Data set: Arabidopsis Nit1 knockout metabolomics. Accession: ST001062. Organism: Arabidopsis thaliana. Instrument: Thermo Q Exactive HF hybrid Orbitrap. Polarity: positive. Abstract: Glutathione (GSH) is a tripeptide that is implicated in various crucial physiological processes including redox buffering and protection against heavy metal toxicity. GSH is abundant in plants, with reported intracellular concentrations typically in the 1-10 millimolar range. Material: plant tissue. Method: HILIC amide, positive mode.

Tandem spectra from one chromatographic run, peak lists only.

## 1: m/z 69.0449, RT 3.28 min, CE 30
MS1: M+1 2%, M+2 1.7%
Peak m/z     rel_int
69.045       999

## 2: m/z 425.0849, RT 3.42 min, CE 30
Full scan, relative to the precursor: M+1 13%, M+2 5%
Peak m/z     rel_int
166.940      26
184.074      38
304.742      28
367.140      45
425.085      999

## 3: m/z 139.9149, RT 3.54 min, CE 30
Peak m/z     rel_int
94.065       659
112.051      636
112.075      828
122.043      946
125.023      999

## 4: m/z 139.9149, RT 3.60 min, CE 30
Peak m/z     rel_int
112.076      958
116.972      721
125.023      999

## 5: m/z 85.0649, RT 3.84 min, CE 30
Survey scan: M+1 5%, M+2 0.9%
Peak m/z     rel_int
57.053       15
85.065       999

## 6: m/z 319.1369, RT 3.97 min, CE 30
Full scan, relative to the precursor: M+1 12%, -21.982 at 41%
Peak m/z     rel_int
157.084      28
319.137      999

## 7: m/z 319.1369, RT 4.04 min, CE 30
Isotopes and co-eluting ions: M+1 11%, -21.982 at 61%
Peak m/z     rel_int
157.084      29
319.137      999

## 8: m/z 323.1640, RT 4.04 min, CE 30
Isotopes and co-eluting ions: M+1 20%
Peak m/z     rel_int
84.081       999
164.074      669
323.164      618

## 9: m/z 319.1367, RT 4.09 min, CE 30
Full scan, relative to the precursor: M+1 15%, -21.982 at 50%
Peak m/z     rel_int
157.084      22
319.137      999

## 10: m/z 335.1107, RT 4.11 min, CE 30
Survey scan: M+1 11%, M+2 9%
Peak m/z     rel_int
79.952       6
335.111      999

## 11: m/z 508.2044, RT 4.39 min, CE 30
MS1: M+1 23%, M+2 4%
Peak m/z     rel_int
136.062      999
212.694      30

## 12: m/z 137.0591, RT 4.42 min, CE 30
Peak m/z     rel_int
95.043       386
120.039      999

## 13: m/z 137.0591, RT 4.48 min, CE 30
Peak m/z     rel_int
120.040      999

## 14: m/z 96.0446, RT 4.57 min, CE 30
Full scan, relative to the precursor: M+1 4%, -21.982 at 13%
Peak m/z     rel_int
68.050       15
96.045       999

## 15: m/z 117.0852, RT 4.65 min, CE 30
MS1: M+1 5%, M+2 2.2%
Peak m/z     rel_int
75.063       13
89.090       95
107.101      13
117.085      999

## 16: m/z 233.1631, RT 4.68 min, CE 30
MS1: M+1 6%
Peak m/z     rel_int
117.085      999

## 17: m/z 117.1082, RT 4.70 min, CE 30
Peak m/z     rel_int
75.063       135
89.090       999
107.101      103

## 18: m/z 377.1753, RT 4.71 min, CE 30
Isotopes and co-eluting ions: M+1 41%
Peak m/z     rel_int
117.085      999

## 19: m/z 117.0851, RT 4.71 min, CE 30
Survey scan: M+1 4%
Peak m/z     rel_int
75.063       11
89.090       99
107.101      9
117.085      999

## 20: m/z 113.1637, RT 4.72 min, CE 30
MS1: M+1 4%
Peak m/z     rel_int
70.029       963
70.065       782
95.050       560
96.008       999
96.045       874

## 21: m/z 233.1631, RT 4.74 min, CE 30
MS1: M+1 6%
Peak m/z     rel_int
117.085      999

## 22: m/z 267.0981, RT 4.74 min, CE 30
Peak m/z     rel_int
150.055      999
267.098      95

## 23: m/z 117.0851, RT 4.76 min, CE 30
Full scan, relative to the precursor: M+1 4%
Peak m/z     rel_int
89.090       85
117.085      999

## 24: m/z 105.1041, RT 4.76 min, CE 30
Peak m/z     rel_int
58.065       65
59.069       77
60.081       735
61.084       999

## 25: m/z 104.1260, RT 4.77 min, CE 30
Peak m/z     rel_int
58.065       90
60.081       999

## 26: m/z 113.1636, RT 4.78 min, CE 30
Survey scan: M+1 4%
Peak m/z     rel_int
66.116       11
69.137       251
113.164      999

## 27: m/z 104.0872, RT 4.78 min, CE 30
Peak m/z     rel_int
58.065       84
60.081       999

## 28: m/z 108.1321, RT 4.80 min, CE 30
Peak m/z     rel_int
58.065       22
59.073       8
60.081       113
61.087       76
108.132      999

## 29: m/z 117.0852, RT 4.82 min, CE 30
Peak m/z     rel_int
75.063       9
89.090       96
94.017       6
117.085      999

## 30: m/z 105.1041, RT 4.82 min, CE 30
Peak m/z     rel_int
58.065       40
59.069       76
60.081       688
61.078       132
61.084       999

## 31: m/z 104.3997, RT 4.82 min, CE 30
Peak m/z     rel_int
58.065       67
60.081       999

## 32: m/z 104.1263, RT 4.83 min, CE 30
Peak m/z     rel_int
58.065       83
60.081       999

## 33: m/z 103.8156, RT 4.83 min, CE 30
Peak m/z     rel_int
58.065       97
60.081       999

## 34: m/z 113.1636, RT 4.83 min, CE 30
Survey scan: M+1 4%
Peak m/z     rel_int
66.116       11
69.137       260
113.164      999

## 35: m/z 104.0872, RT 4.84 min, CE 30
Peak m/z     rel_int
58.065       88
59.073       31
60.081       999

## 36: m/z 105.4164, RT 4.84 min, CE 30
Peak m/z     rel_int
58.066       62
59.069       85
60.081       709
61.084       999

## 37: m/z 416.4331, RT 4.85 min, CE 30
Peak m/z     rel_int
86.910       675
119.086      999
220.083      568
220.159      771

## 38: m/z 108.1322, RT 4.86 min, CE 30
Peak m/z     rel_int
58.065       16
60.081       126
61.087       73
108.132      999

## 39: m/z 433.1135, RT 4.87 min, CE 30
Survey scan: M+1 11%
Peak m/z     rel_int
287.055      999

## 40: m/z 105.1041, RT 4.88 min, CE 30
Peak m/z     rel_int
58.066       38
59.069       60
60.081       683
61.084       999
